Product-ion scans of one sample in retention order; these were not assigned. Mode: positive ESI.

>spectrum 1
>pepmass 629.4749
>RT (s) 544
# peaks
	mz 87.041 intensity 9
	mz 107.083 intensity 8
	mz 115.113 intensity 10
	mz 173.151 intensity 22
	mz 337.106 intensity 10
	mz 345.200 intensity 22
	mz 346.201 intensity 12
	mz 369.240 intensity 7
	mz 389.235 intensity 9
	mz 394.358 intensity 9
	mz 411.361 intensity 100
	mz 412.364 intensity 29
	mz 540.056 intensity 8
	mz 629.471 intensity 77
$$$$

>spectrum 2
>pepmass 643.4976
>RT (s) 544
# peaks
	mz 99.046 intensity 27
	mz 103.042 intensity 28
	mz 118.123 intensity 26
	mz 131.071 intensity 25
	mz 171.015 intensity 24
	mz 173.129 intensity 24
	mz 257.083 intensity 26
	mz 266.101 intensity 21
	mz 347.257 intensity 30
	mz 403.241 intensity 28
	mz 411.367 intensity 82
	mz 412.367 intensity 54
	mz 641.409 intensity 30
	mz 641.477 intensity 100
$$$$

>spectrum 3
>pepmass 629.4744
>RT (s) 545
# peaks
	mz 104.074 intensity 10
	mz 117.088 intensity 13
	mz 128.071 intensity 11
	mz 145.107 intensity 17
	mz 175.135 intensity 18
	mz 248.169 intensity 11
	mz 274.141 intensity 13
	mz 278.206 intensity 13
	mz 301.227 intensity 12
	mz 411.358 intensity 100
	mz 412.360 intensity 35
	mz 503.371 intensity 10
	mz 593.460 intensity 12
	mz 627.455 intensity 13
$$$$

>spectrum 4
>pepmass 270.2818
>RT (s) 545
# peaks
	mz 101.057 intensity 51
	mz 119.084 intensity 44
	mz 137.097 intensity 45
	mz 155.141 intensity 75
	mz 167.107 intensity 49
	mz 167.136 intensity 51
	mz 183.039 intensity 55
	mz 188.144 intensity 53
	mz 251.154 intensity 59
	mz 252.133 intensity 100
$$$$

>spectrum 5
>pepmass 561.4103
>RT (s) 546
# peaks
	mz 109.027 intensity 12
	mz 109.056 intensity 7
	mz 148.079 intensity 7
	mz 173.072 intensity 9
	mz 187.150 intensity 9
	mz 189.092 intensity 7
	mz 199.169 intensity 8
	mz 219.143 intensity 9
	mz 278.182 intensity 10
	mz 303.187 intensity 7
	mz 495.403 intensity 8
	mz 559.390 intensity 30
	mz 559.435 intensity 12
	mz 561.414 intensity 100
$$$$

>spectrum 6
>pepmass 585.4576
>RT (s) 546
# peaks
	mz 111.080 intensity 13
	mz 145.086 intensity 14
	mz 157.123 intensity 15
	mz 231.153 intensity 13
	mz 244.216 intensity 16
	mz 246.141 intensity 14
	mz 259.170 intensity 20
	mz 273.109 intensity 14
	mz 301.144 intensity 16
	mz 383.352 intensity 14
	mz 411.358 intensity 100
	mz 412.363 intensity 43
	mz 423.365 intensity 16
	mz 582.372 intensity 20
$$$$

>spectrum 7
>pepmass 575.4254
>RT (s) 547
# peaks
	mz 83.064 intensity 14
	mz 111.078 intensity 13
	mz 127.077 intensity 12
	mz 169.076 intensity 13
	mz 175.151 intensity 12
	mz 179.092 intensity 11
	mz 180.074 intensity 11
	mz 257.187 intensity 10
	mz 293.182 intensity 16
	mz 319.191 intensity 66
	mz 533.000 intensity 13
	mz 542.421 intensity 14
	mz 573.383 intensity 20
	mz 575.429 intensity 100
$$$$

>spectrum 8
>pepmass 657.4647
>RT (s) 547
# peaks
	mz 181.130 intensity 9
	mz 295.195 intensity 7
	mz 296.243 intensity 7
	mz 319.223 intensity 8
	mz 401.229 intensity 76
	mz 402.232 intensity 20
	mz 403.234 intensity 9
	mz 411.361 intensity 32
	mz 412.367 intensity 19
	mz 427.316 intensity 8
	mz 499.389 intensity 9
	mz 655.456 intensity 9
	mz 655.494 intensity 12
	mz 657.470 intensity 100
$$$$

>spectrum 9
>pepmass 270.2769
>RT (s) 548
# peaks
	mz 115.077 intensity 30
	mz 128.107 intensity 6
	mz 161.128 intensity 16
	mz 235.124 intensity 15
	mz 235.173 intensity 16
	mz 251.093 intensity 17
	mz 252.196 intensity 15
	mz 254.089 intensity 10
	mz 255.320 intensity 5
	mz 270.275 intensity 100
$$$$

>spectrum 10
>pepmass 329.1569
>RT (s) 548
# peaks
	mz 85.036 intensity 4
	mz 111.042 intensity 8
	mz 158.100 intensity 10
	mz 173.123 intensity 9
	mz 249.181 intensity 5
	mz 271.114 intensity 10
	mz 294.131 intensity 7
	mz 310.223 intensity 6
	mz 312.220 intensity 4
	mz 327.141 intensity 12
	mz 327.173 intensity 9
	mz 329.155 intensity 100
$$$$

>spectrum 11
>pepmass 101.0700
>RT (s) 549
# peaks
	mz 100.111 intensity 13
	mz 101.069 intensity 100
$$$$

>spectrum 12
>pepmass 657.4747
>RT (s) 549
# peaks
	mz 401.230 intensity 39
	mz 402.232 intensity 7
	mz 411.360 intensity 100
	mz 412.364 intensity 22
	mz 413.364 intensity 5
	mz 655.488 intensity 7
	mz 657.473 intensity 49
$$$$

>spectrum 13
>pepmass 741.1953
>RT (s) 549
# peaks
	mz 239.093 intensity 14
	mz 262.253 intensity 51
	mz 263.255 intensity 13
	mz 281.049 intensity 16
	mz 299.060 intensity 100
	mz 300.062 intensity 15
	mz 359.025 intensity 26
	mz 415.039 intensity 13
	mz 429.087 intensity 29
	mz 431.092 intensity 12
	mz 503.112 intensity 38
	mz 504.101 intensity 13
	mz 562.521 intensity 13
	mz 724.568 intensity 47
$$$$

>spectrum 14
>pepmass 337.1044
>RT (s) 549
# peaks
	mz 135.966 intensity 9
	mz 183.104 intensity 24
	mz 240.234 intensity 29
	mz 304.313 intensity 36
	mz 321.335 intensity 19
	mz 337.107 intensity 100
$$$$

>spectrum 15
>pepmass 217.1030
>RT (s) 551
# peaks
	mz 135.060 intensity 10
	mz 139.112 intensity 11
	mz 141.171 intensity 13
	mz 157.088 intensity 10
	mz 186.125 intensity 13
	mz 201.104 intensity 22
	mz 217.104 intensity 100
$$$$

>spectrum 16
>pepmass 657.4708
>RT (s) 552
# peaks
	mz 157.122 intensity 10
	mz 278.207 intensity 12
	mz 295.152 intensity 16
	mz 321.210 intensity 10
	mz 330.250 intensity 10
	mz 337.233 intensity 10
	mz 347.259 intensity 10
	mz 399.223 intensity 13
	mz 401.230 intensity 85
	mz 403.254 intensity 15
	mz 411.360 intensity 23
	mz 412.382 intensity 10
	mz 655.487 intensity 19
	mz 657.471 intensity 100
$$$$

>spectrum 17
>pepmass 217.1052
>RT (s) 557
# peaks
	mz 93.070 intensity 25
	mz 189.097 intensity 25
	mz 189.138 intensity 13
	mz 217.105 intensity 100
$$$$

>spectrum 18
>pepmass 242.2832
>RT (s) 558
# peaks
	mz 165.096 intensity 12
	mz 195.136 intensity 9
	mz 212.172 intensity 14
	mz 226.167 intensity 10
	mz 242.279 intensity 100
$$$$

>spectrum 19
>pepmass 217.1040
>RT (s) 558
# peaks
	mz 109.065 intensity 4
	mz 129.130 intensity 22
	mz 217.106 intensity 100
$$$$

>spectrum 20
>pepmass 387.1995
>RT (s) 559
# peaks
	mz 101.058 intensity 10
	mz 104.069 intensity 10
	mz 118.084 intensity 9
	mz 121.064 intensity 10
	mz 176.153 intensity 15
	mz 183.135 intensity 11
	mz 256.139 intensity 11
	mz 283.151 intensity 12
	mz 295.194 intensity 10
	mz 341.195 intensity 13
	mz 385.185 intensity 7
	mz 385.260 intensity 16
	mz 385.284 intensity 8
	mz 387.197 intensity 100
$$$$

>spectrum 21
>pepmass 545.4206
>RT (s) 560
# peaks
	mz 95.088 intensity 13
	mz 106.073 intensity 14
	mz 125.065 intensity 19
	mz 136.117 intensity 11
	mz 139.081 intensity 14
	mz 193.022 intensity 12
	mz 233.117 intensity 36
	mz 245.159 intensity 11
	mz 261.143 intensity 12
	mz 262.186 intensity 13
	mz 291.183 intensity 14
	mz 435.158 intensity 15
	mz 529.365 intensity 13
	mz 545.417 intensity 100
$$$$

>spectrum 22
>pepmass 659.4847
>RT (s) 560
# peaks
	mz 115.111 intensity 27
	mz 141.093 intensity 19
	mz 173.149 intensity 21
	mz 205.158 intensity 20
	mz 261.161 intensity 19
	mz 401.229 intensity 86
	mz 402.232 intensity 62
	mz 403.245 intensity 69
	mz 439.195 intensity 24
	mz 495.255 intensity 39
	mz 607.397 intensity 28
	mz 656.490 intensity 20
	mz 657.465 intensity 74
	mz 659.479 intensity 100
$$$$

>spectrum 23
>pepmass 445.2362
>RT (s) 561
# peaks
	mz 105.072 intensity 69
	mz 133.101 intensity 41
	mz 183.069 intensity 79
	mz 283.234 intensity 40
	mz 287.059 intensity 46
	mz 341.197 intensity 36
	mz 359.028 intensity 59
	mz 371.159 intensity 47
	mz 387.371 intensity 39
	mz 399.231 intensity 77
	mz 409.204 intensity 41
	mz 409.304 intensity 64
	mz 443.297 intensity 40
	mz 443.333 intensity 100
$$$$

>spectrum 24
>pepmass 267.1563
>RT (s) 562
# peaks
	mz 129.061 intensity 39
	mz 169.093 intensity 20
	mz 199.093 intensity 13
	mz 248.134 intensity 22
	mz 267.156 intensity 100
$$$$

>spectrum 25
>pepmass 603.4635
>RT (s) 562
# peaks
	mz 97.065 intensity 7
	mz 175.150 intensity 6
	mz 181.098 intensity 7
	mz 190.116 intensity 6
	mz 263.196 intensity 7
	mz 317.176 intensity 6
	mz 319.190 intensity 100
	mz 320.197 intensity 16
	mz 328.240 intensity 6
	mz 345.202 intensity 6
	mz 395.367 intensity 7
	mz 413.381 intensity 10
	mz 601.434 intensity 7
	mz 603.460 intensity 65
$$$$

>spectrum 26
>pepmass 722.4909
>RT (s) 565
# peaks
	mz 117.092 intensity 11
	mz 327.076 intensity 50
	mz 383.143 intensity 65
	mz 439.203 intensity 44
	mz 440.204 intensity 11
	mz 495.264 intensity 67
	mz 496.266 intensity 17
	mz 551.329 intensity 40
	mz 552.330 intensity 36
	mz 607.391 intensity 34
	mz 608.392 intensity 23
	mz 663.450 intensity 100
	mz 664.461 intensity 44
	mz 685.433 intensity 13
$$$$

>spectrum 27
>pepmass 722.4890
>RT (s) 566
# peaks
	mz 183.101 intensity 19
	mz 281.202 intensity 13
	mz 327.076 intensity 22
	mz 439.194 intensity 24
	mz 440.205 intensity 18
	mz 495.264 intensity 34
	mz 496.264 intensity 18
	mz 551.328 intensity 48
	mz 552.327 intensity 18
	mz 607.379 intensity 21
	mz 608.408 intensity 16
	mz 663.453 intensity 100
	mz 664.456 intensity 67
	mz 719.516 intensity 16
$$$$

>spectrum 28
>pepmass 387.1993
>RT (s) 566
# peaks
	mz 111.119 intensity 16
	mz 191.104 intensity 16
	mz 211.132 intensity 12
	mz 221.191 intensity 15
	mz 239.144 intensity 17
	mz 255.121 intensity 13
	mz 261.125 intensity 14
	mz 335.178 intensity 12
	mz 341.194 intensity 16
	mz 353.155 intensity 15
	mz 385.239 intensity 18
	mz 385.297 intensity 20
	mz 385.343 intensity 23
	mz 387.197 intensity 100
$$$$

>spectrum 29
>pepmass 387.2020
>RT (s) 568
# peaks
	mz 124.089 intensity 14
	mz 167.054 intensity 14
	mz 223.059 intensity 18
	mz 257.099 intensity 13
	mz 291.202 intensity 14
	mz 303.236 intensity 12
	mz 327.082 intensity 18
	mz 353.189 intensity 12
	mz 354.235 intensity 11
	mz 368.115 intensity 10
	mz 385.249 intensity 34
	mz 385.297 intensity 19
	mz 385.343 intensity 24
	mz 387.204 intensity 100
$$$$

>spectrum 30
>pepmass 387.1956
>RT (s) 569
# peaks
	mz 113.055 intensity 8
	mz 124.086 intensity 8
	mz 139.075 intensity 8
	mz 143.087 intensity 7
	mz 147.116 intensity 10
	mz 183.057 intensity 10
	mz 194.113 intensity 8
	mz 223.063 intensity 6
	mz 341.206 intensity 6
	mz 342.190 intensity 7
	mz 385.190 intensity 6
	mz 385.248 intensity 14
	mz 385.272 intensity 9
	mz 387.201 intensity 100
$$$$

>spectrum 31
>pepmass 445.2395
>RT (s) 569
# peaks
	mz 169.080 intensity 19
	mz 199.985 intensity 48
	mz 253.186 intensity 19
	mz 258.014 intensity 19
	mz 295.219 intensity 21
	mz 298.185 intensity 20
	mz 299.150 intensity 16
	mz 345.217 intensity 17
	mz 371.212 intensity 23
	mz 399.221 intensity 17
	mz 432.253 intensity 43
	mz 443.231 intensity 22
	mz 443.334 intensity 33
	mz 445.239 intensity 100
$$$$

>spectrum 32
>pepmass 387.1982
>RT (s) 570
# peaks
	mz 132.100 intensity 12
	mz 135.118 intensity 6
	mz 183.055 intensity 14
	mz 211.095 intensity 12
	mz 229.203 intensity 11
	mz 251.132 intensity 19
	mz 255.115 intensity 10
	mz 277.720 intensity 4
	mz 329.192 intensity 8
	mz 336.375 intensity 4
	mz 385.255 intensity 12
	mz 387.197 intensity 100
$$$$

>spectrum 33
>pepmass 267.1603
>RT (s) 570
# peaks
	mz 140.126 intensity 26
	mz 152.857 intensity 26
	mz 209.113 intensity 31
	mz 249.184 intensity 100
$$$$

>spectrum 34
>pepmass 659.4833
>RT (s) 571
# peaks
	mz 165.089 intensity 17
	mz 165.127 intensity 17
	mz 233.159 intensity 25
	mz 233.179 intensity 17
	mz 235.114 intensity 23
	mz 267.164 intensity 17
	mz 373.211 intensity 21
	mz 385.268 intensity 17
	mz 403.244 intensity 100
	mz 404.249 intensity 18
	mz 473.373 intensity 17
	mz 495.260 intensity 21
	mz 657.509 intensity 30
	mz 659.475 intensity 73
$$$$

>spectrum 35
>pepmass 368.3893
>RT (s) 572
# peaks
	mz 95.086 intensity 5
	mz 100.073 intensity 4
	mz 109.099 intensity 6
	mz 137.059 intensity 5
	mz 138.099 intensity 5
	mz 197.084 intensity 4
	mz 214.165 intensity 4
	mz 237.070 intensity 4
	mz 250.260 intensity 5
	mz 269.141 intensity 5
	mz 273.113 intensity 4
	mz 289.174 intensity 4
	mz 366.150 intensity 7
	mz 368.390 intensity 100
$$$$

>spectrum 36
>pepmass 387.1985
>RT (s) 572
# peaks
	mz 125.068 intensity 9
	mz 127.085 intensity 11
	mz 155.111 intensity 15
	mz 169.082 intensity 22
	mz 197.078 intensity 12
	mz 211.146 intensity 9
	mz 255.118 intensity 11
	mz 260.016 intensity 9
	mz 287.138 intensity 9
	mz 339.351 intensity 11
	mz 385.182 intensity 24
	mz 385.251 intensity 29
	mz 385.312 intensity 19
	mz 387.200 intensity 100
$$$$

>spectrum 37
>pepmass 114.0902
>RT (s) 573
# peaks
	mz 114.024 intensity 12
	mz 114.091 intensity 100
$$$$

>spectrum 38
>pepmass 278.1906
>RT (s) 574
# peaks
	mz 95.084 intensity 57
	mz 105.070 intensity 35
	mz 111.042 intensity 35
	mz 117.070 intensity 21
	mz 123.079 intensity 21
	mz 151.114 intensity 25
	mz 187.111 intensity 22
	mz 191.084 intensity 38
	mz 201.050 intensity 21
	mz 220.109 intensity 21
	mz 222.115 intensity 20
	mz 261.181 intensity 37
	mz 278.187 intensity 100
$$$$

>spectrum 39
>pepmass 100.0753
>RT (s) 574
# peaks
	mz 79.326 intensity 4
	mz 100.076 intensity 100
$$$$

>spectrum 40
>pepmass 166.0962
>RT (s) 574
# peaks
	mz 149.069 intensity 17
	mz 166.096 intensity 100
$$$$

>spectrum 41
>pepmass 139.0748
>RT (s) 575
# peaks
	mz 109.064 intensity 16
	mz 139.073 intensity 100
$$$$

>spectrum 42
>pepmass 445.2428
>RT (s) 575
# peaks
	mz 125.096 intensity 62
	mz 133.974 intensity 81
	mz 135.112 intensity 100
	mz 151.150 intensity 70
	mz 188.064 intensity 60
	mz 197.115 intensity 74
	mz 238.107 intensity 77
	mz 260.117 intensity 51
	mz 307.145 intensity 64
	mz 359.035 intensity 72
	mz 409.219 intensity 53
	mz 443.216 intensity 53
	mz 443.298 intensity 62
	mz 443.356 intensity 84
$$$$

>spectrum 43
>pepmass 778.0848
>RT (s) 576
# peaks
	mz 188.114 intensity 16
	mz 216.167 intensity 18
	mz 249.138 intensity 17
	mz 258.091 intensity 16
	mz 297.936 intensity 23
	mz 357.946 intensity 20
	mz 371.103 intensity 19
	mz 541.973 intensity 20
	mz 561.965 intensity 29
	mz 693.994 intensity 100
	mz 695.036 intensity 16
	mz 736.035 intensity 88
	mz 775.558 intensity 25
	mz 778.085 intensity 67
$$$$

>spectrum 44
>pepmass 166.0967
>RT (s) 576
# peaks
	mz 124.087 intensity 21
	mz 125.069 intensity 18
	mz 149.027 intensity 19
	mz 166.093 intensity 100
$$$$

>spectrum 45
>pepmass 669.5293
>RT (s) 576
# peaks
	mz 99.082 intensity 7
	mz 157.120 intensity 15
	mz 161.102 intensity 7
	mz 173.137 intensity 6
	mz 195.136 intensity 10
	mz 215.163 intensity 10
	mz 267.152 intensity 10
	mz 311.283 intensity 10
	mz 325.197 intensity 9
	mz 331.215 intensity 6
	mz 383.203 intensity 6
	mz 387.252 intensity 8
	mz 430.093 intensity 6
	mz 669.528 intensity 100
$$$$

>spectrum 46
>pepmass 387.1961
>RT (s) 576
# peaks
	mz 99.049 intensity 31
	mz 157.076 intensity 18
	mz 163.078 intensity 24
	mz 179.068 intensity 25
	mz 183.096 intensity 21
	mz 197.131 intensity 23
	mz 209.154 intensity 23
	mz 215.022 intensity 18
	mz 223.133 intensity 22
	mz 233.229 intensity 21
	mz 283.153 intensity 31
	mz 341.212 intensity 20
	mz 385.241 intensity 42
	mz 387.194 intensity 100
$$$$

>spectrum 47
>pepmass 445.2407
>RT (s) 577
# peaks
	mz 99.080 intensity 11
	mz 131.067 intensity 11
	mz 132.099 intensity 9
	mz 159.121 intensity 14
	mz 161.127 intensity 14
	mz 179.106 intensity 14
	mz 255.126 intensity 9
	mz 297.130 intensity 8
	mz 309.169 intensity 7
	mz 342.196 intensity 9
	mz 361.322 intensity 6
	mz 443.221 intensity 9
	mz 443.333 intensity 28
	mz 445.244 intensity 100
$$$$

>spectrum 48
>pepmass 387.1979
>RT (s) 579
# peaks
	mz 121.104 intensity 17
	mz 145.093 intensity 13
	mz 177.120 intensity 15
	mz 195.108 intensity 21
	mz 200.085 intensity 15
	mz 211.098 intensity 15
	mz 212.102 intensity 18
	mz 255.126 intensity 31
	mz 267.159 intensity 17
	mz 315.163 intensity 19
	mz 339.346 intensity 15
	mz 385.225 intensity 16
	mz 385.285 intensity 15
	mz 387.193 intensity 100
$$$$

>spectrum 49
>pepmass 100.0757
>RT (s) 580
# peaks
	mz 99.055 intensity 24
	mz 99.081 intensity 20
	mz 100.055 intensity 13
	mz 100.073 intensity 100
	mz 100.107 intensity 3
	mz 100.129 intensity 7
$$$$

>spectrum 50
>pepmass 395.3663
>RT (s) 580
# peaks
	mz 123.120 intensity 39
	mz 126.065 intensity 19
	mz 145.102 intensity 19
	mz 151.091 intensity 24
	mz 160.125 intensity 18
	mz 161.135 intensity 44
	mz 163.074 intensity 23
	mz 185.081 intensity 22
	mz 213.166 intensity 20
	mz 257.232 intensity 17
	mz 321.228 intensity 19
	mz 367.179 intensity 19
	mz 377.326 intensity 19
	mz 395.371 intensity 100
$$$$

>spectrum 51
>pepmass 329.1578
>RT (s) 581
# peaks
	mz 95.045 intensity 7
	mz 100.084 intensity 12
	mz 161.061 intensity 8
	mz 169.072 intensity 11
	mz 169.088 intensity 16
	mz 172.046 intensity 7
	mz 212.871 intensity 8
	mz 239.112 intensity 8
	mz 252.209 intensity 9
	mz 255.121 intensity 8
	mz 291.195 intensity 8
	mz 309.342 intensity 8
	mz 312.084 intensity 9
	mz 329.157 intensity 100
$$$$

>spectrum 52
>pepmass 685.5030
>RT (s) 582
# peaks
	mz 87.042 intensity 21
	mz 123.114 intensity 14
	mz 169.086 intensity 12
	mz 175.136 intensity 17
	mz 240.142 intensity 15
	mz 270.235 intensity 11
	mz 399.207 intensity 12
	mz 401.229 intensity 68
	mz 402.231 intensity 43
	mz 403.241 intensity 19
	mz 411.352 intensity 12
	mz 412.362 intensity 16
	mz 683.485 intensity 16
	mz 685.500 intensity 100
$$$$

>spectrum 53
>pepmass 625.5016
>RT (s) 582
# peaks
	mz 113.059 intensity 9
	mz 145.101 intensity 10
	mz 185.957 intensity 7
	mz 247.933 intensity 16
	mz 255.224 intensity 9
	mz 290.928 intensity 16
	mz 295.185 intensity 8
	mz 475.999 intensity 9
	mz 477.987 intensity 12
	mz 540.004 intensity 24
	mz 622.026 intensity 100
	mz 622.430 intensity 8
	mz 623.038 intensity 87
	mz 625.499 intensity 42
$$$$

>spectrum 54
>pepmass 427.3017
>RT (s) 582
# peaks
	mz 97.066 intensity 13
	mz 107.091 intensity 9
	mz 109.074 intensity 18
	mz 123.082 intensity 11
	mz 157.085 intensity 11
	mz 191.184 intensity 11
	mz 217.165 intensity 11
	mz 225.183 intensity 13
	mz 266.062 intensity 9
	mz 309.234 intensity 9
	mz 350.133 intensity 9
	mz 363.270 intensity 14
	mz 425.295 intensity 36
	mz 427.302 intensity 100
$$$$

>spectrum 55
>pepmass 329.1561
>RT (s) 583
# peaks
	mz 97.062 intensity 18
	mz 107.083 intensity 20
	mz 109.100 intensity 25
	mz 139.072 intensity 14
	mz 139.115 intensity 14
	mz 169.084 intensity 15
	mz 170.020 intensity 22
	mz 225.106 intensity 16
	mz 255.124 intensity 23
	mz 269.141 intensity 15
	mz 286.910 intensity 22
	mz 311.229 intensity 15
	mz 312.149 intensity 29
	mz 329.159 intensity 100
$$$$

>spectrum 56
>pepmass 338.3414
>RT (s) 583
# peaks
	mz 98.091 intensity 26
	mz 140.960 intensity 26
	mz 149.134 intensity 33
	mz 151.110 intensity 22
	mz 265.108 intensity 24
	mz 277.184 intensity 21
	mz 280.127 intensity 29
	mz 303.301 intensity 59
	mz 304.307 intensity 41
	mz 321.243 intensity 23
	mz 321.309 intensity 24
	mz 323.342 intensity 32
	mz 336.342 intensity 31
	mz 338.338 intensity 100
$$$$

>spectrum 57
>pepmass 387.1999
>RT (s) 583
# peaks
	mz 97.066 intensity 16
	mz 107.084 intensity 15
	mz 127.074 intensity 16
	mz 182.086 intensity 17
	mz 257.158 intensity 9
	mz 285.188 intensity 11
	mz 291.187 intensity 10
	mz 291.991 intensity 10
	mz 292.190 intensity 11
	mz 307.980 intensity 14
	mz 333.219 intensity 14
	mz 385.179 intensity 21
	mz 385.291 intensity 36
	mz 387.201 intensity 100
$$$$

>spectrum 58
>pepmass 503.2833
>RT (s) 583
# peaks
	mz 82.990 intensity 77
	mz 89.062 intensity 36
	mz 169.082 intensity 91
	mz 185.155 intensity 32
	mz 209.117 intensity 89
	mz 265.137 intensity 35
	mz 268.910 intensity 55
	mz 357.186 intensity 60
	mz 447.398 intensity 53
	mz 451.374 intensity 14
	mz 465.476 intensity 66
	mz 501.273 intensity 100
	mz 501.358 intensity 49
	mz 501.381 intensity 69
$$$$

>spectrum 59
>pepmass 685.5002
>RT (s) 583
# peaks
	mz 111.083 intensity 11
	mz 111.113 intensity 8
	mz 251.175 intensity 10
	mz 275.164 intensity 10
	mz 323.097 intensity 9
	mz 381.191 intensity 8
	mz 401.227 intensity 100
	mz 403.245 intensity 11
	mz 410.340 intensity 9
	mz 415.184 intensity 8
	mz 521.008 intensity 8
	mz 625.375 intensity 10
	mz 683.478 intensity 11
	mz 685.497 intensity 45
$$$$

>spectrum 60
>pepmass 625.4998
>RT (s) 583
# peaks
	mz 149.133 intensity 11
	mz 195.101 intensity 12
	mz 211.097 intensity 19
	mz 246.921 intensity 11
	mz 278.993 intensity 12
	mz 311.943 intensity 12
	mz 333.951 intensity 12
	mz 351.960 intensity 11
	mz 393.980 intensity 14
	mz 541.010 intensity 15
	mz 622.025 intensity 93
	mz 623.032 intensity 100
	mz 623.461 intensity 20
	mz 625.505 intensity 30
$$$$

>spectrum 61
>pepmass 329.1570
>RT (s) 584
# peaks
	mz 95.084 intensity 17
	mz 97.062 intensity 15
	mz 123.116 intensity 20
	mz 171.010 intensity 21
	mz 245.891 intensity 11
	mz 251.129 intensity 13
	mz 251.207 intensity 12
	mz 255.160 intensity 10
	mz 269.249 intensity 13
	mz 286.904 intensity 21
	mz 309.206 intensity 11
	mz 311.197 intensity 13
	mz 327.352 intensity 14
	mz 329.154 intensity 100
$$$$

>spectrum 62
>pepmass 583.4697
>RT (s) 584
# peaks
	mz 159.112 intensity 16
	mz 173.134 intensity 16
	mz 189.109 intensity 12
	mz 213.162 intensity 15
	mz 245.226 intensity 18
	mz 255.207 intensity 11
	mz 395.367 intensity 100
	mz 411.362 intensity 24
	mz 412.362 intensity 14
	mz 413.376 intensity 36
	mz 414.379 intensity 15
	mz 545.496 intensity 11
	mz 581.473 intensity 76
	mz 583.474 intensity 44
$$$$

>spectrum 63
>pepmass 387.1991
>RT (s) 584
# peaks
	mz 94.072 intensity 8
	mz 95.083 intensity 11
	mz 123.081 intensity 14
	mz 153.101 intensity 9
	mz 173.077 intensity 13
	mz 211.097 intensity 9
	mz 223.141 intensity 12
	mz 225.040 intensity 12
	mz 282.147 intensity 8
	mz 309.145 intensity 10
	mz 385.188 intensity 17
	mz 385.258 intensity 18
	mz 385.290 intensity 9
	mz 387.198 intensity 100
$$$$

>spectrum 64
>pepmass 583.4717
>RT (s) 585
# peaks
	mz 104.044 intensity 14
	mz 161.128 intensity 18
	mz 189.108 intensity 39
	mz 255.208 intensity 16
	mz 300.282 intensity 18
	mz 395.364 intensity 100
	mz 396.369 intensity 49
	mz 397.370 intensity 16
	mz 411.360 intensity 77
	mz 413.380 intensity 34
	mz 414.393 intensity 14
	mz 581.299 intensity 14
	mz 581.484 intensity 71
	mz 583.475 intensity 29
$$$$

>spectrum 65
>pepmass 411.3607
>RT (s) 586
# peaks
	mz 113.062 intensity 12
	mz 117.059 intensity 19
	mz 131.071 intensity 13
	mz 158.115 intensity 18
	mz 167.067 intensity 14
	mz 191.064 intensity 15
	mz 203.057 intensity 12
	mz 227.121 intensity 11
	mz 273.233 intensity 12
	mz 305.161 intensity 18
	mz 338.185 intensity 12
	mz 348.747 intensity 11
	mz 409.227 intensity 32
	mz 411.356 intensity 100
$$$$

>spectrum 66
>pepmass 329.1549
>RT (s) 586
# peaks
	mz 96.042 intensity 13
	mz 97.066 intensity 16
	mz 101.060 intensity 12
	mz 125.095 intensity 23
	mz 138.066 intensity 15
	mz 168.058 intensity 9
	mz 173.077 intensity 16
	mz 173.126 intensity 11
	mz 205.095 intensity 8
	mz 227.163 intensity 11
	mz 283.153 intensity 10
	mz 327.180 intensity 11
	mz 327.251 intensity 9
	mz 329.155 intensity 100
$$$$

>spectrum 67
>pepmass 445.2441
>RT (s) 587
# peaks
	mz 123.080 intensity 19
	mz 125.068 intensity 20
	mz 183.208 intensity 14
	mz 202.085 intensity 14
	mz 213.036 intensity 9
	mz 285.164 intensity 9
	mz 291.158 intensity 10
	mz 313.170 intensity 13
	mz 335.137 intensity 12
	mz 429.259 intensity 14
	mz 430.082 intensity 11
	mz 443.231 intensity 17
	mz 443.325 intensity 9
	mz 445.241 intensity 100
$$$$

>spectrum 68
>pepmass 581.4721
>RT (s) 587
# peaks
	mz 97.065 intensity 13
	mz 135.124 intensity 15
	mz 233.220 intensity 14
	mz 250.258 intensity 42
	mz 252.251 intensity 15
	mz 262.250 intensity 25
	mz 329.152 intensity 12
	mz 396.372 intensity 11
	mz 411.361 intensity 13
	mz 525.238 intensity 13
	mz 562.524 intensity 46
	mz 579.341 intensity 12
	mz 579.494 intensity 16
	mz 581.473 intensity 100
$$$$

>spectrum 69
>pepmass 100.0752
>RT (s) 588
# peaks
	mz 99.054 intensity 21
	mz 100.054 intensity 12
	mz 100.076 intensity 100
	mz 100.112 intensity 13
$$$$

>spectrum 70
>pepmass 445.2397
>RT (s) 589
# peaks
	mz 137.099 intensity 25
	mz 141.149 intensity 19
	mz 179.062 intensity 13
	mz 181.126 intensity 12
	mz 225.154 intensity 13
	mz 233.173 intensity 16
	mz 248.021 intensity 14
	mz 301.152 intensity 12
	mz 343.172 intensity 13
	mz 400.244 intensity 11
	mz 443.235 intensity 14
	mz 443.295 intensity 13
	mz 443.340 intensity 11
	mz 445.240 intensity 100
$$$$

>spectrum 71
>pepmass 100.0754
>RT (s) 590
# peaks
	mz 100.074 intensity 100
	mz 100.111 intensity 13
$$$$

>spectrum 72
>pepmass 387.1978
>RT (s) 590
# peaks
	mz 95.049 intensity 10
	mz 135.077 intensity 14
	mz 144.063 intensity 15
	mz 161.134 intensity 10
	mz 180.046 intensity 15
	mz 183.059 intensity 24
	mz 193.118 intensity 12
	mz 212.212 intensity 15
	mz 225.069 intensity 12
	mz 246.104 intensity 10
	mz 334.270 intensity 14
	mz 385.260 intensity 22
	mz 385.284 intensity 17
	mz 387.194 intensity 100
$$$$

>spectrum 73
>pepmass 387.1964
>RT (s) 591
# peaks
	mz 80.947 intensity 12
	mz 97.063 intensity 12
	mz 98.985 intensity 17
	mz 141.085 intensity 13
	mz 183.058 intensity 14
	mz 269.143 intensity 11
	mz 327.130 intensity 14
	mz 341.198 intensity 31
	mz 349.186 intensity 14
	mz 352.049 intensity 16
	mz 353.225 intensity 17
	mz 385.179 intensity 16
	mz 385.264 intensity 21
	mz 387.201 intensity 100
$$$$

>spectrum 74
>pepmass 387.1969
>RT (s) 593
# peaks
	mz 123.039 intensity 8
	mz 154.100 intensity 10
	mz 247.028 intensity 10
	mz 255.122 intensity 14
	mz 295.198 intensity 3
	mz 301.128 intensity 2
	mz 339.341 intensity 6
	mz 351.206 intensity 7
	mz 384.284 intensity 6
	mz 385.173 intensity 10
	mz 385.206 intensity 14
	mz 385.254 intensity 13
	mz 387.201 intensity 100
$$$$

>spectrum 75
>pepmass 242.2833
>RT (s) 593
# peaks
	mz 129.091 intensity 22
	mz 163.108 intensity 16
	mz 167.109 intensity 15
	mz 204.098 intensity 12
	mz 242.281 intensity 100
$$$$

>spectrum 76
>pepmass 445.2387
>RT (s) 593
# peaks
	mz 101.056 intensity 19
	mz 129.055 intensity 29
	mz 135.042 intensity 30
	mz 151.112 intensity 27
	mz 165.059 intensity 20
	mz 197.080 intensity 26
	mz 284.909 intensity 18
	mz 346.197 intensity 14
	mz 355.207 intensity 5
	mz 369.191 intensity 27
	mz 399.231 intensity 24
	mz 403.809 intensity 7
	mz 443.233 intensity 61
	mz 445.239 intensity 100
$$$$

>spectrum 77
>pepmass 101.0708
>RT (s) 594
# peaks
	mz 100.109 intensity 21
	mz 101.034 intensity 10
	mz 101.071 intensity 100
$$$$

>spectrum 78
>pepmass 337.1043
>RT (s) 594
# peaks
	mz 95.084 intensity 4
	mz 123.080 intensity 4
	mz 149.082 intensity 6
	mz 209.080 intensity 5
	mz 251.084 intensity 4
	mz 261.261 intensity 3
	mz 265.113 intensity 4
	mz 278.103 intensity 4
	mz 281.088 intensity 4
	mz 287.258 intensity 3
	mz 335.185 intensity 5
	mz 335.218 intensity 7
	mz 335.256 intensity 4
	mz 337.105 intensity 100
$$$$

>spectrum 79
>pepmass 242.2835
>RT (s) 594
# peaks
	mz 125.062 intensity 10
	mz 209.863 intensity 4
	mz 242.280 intensity 100
$$$$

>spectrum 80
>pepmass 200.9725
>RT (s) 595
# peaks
	mz 155.965 intensity 11
	mz 156.986 intensity 8
	mz 158.979 intensity 16
	mz 159.944 intensity 10
	mz 165.969 intensity 10
	mz 200.971 intensity 100
$$$$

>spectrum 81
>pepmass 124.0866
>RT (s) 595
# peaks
	mz 105.953 intensity 1
	mz 124.086 intensity 100
$$$$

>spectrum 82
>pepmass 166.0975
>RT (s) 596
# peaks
	mz 124.084 intensity 7
	mz 126.104 intensity 6
	mz 148.087 intensity 8
	mz 149.075 intensity 5
	mz 166.100 intensity 100
$$$$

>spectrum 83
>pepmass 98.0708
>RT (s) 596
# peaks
	mz 97.075 intensity 71
	mz 98.071 intensity 100
	mz 98.133 intensity 5
$$$$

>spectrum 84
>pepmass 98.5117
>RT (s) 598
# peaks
	mz 77.999 intensity 33
	mz 83.939 intensity 17
	mz 87.003 intensity 100
	mz 88.003 intensity 24
	mz 88.020 intensity 21
	mz 89.009 intensity 27
	mz 90.950 intensity 14
	mz 92.952 intensity 17
	mz 96.008 intensity 35
	mz 97.010 intensity 49
$$$$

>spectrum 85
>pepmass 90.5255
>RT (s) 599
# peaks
	mz 86.070 intensity 9
	mz 87.006 intensity 100
$$$$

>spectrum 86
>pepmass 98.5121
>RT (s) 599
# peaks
	mz 77.999 intensity 14
	mz 81.935 intensity 11
	mz 87.003 intensity 100
	mz 90.947 intensity 10
	mz 97.011 intensity 38
$$$$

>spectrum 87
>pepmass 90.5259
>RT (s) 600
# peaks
	mz 82.995 intensity 100
$$$$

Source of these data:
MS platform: maXis
Study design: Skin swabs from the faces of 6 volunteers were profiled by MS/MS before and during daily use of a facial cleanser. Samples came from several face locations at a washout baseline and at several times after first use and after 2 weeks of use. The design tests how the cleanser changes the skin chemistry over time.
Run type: blank
Study: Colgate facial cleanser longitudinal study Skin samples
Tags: Facial cleanser, skin, temporal
Repository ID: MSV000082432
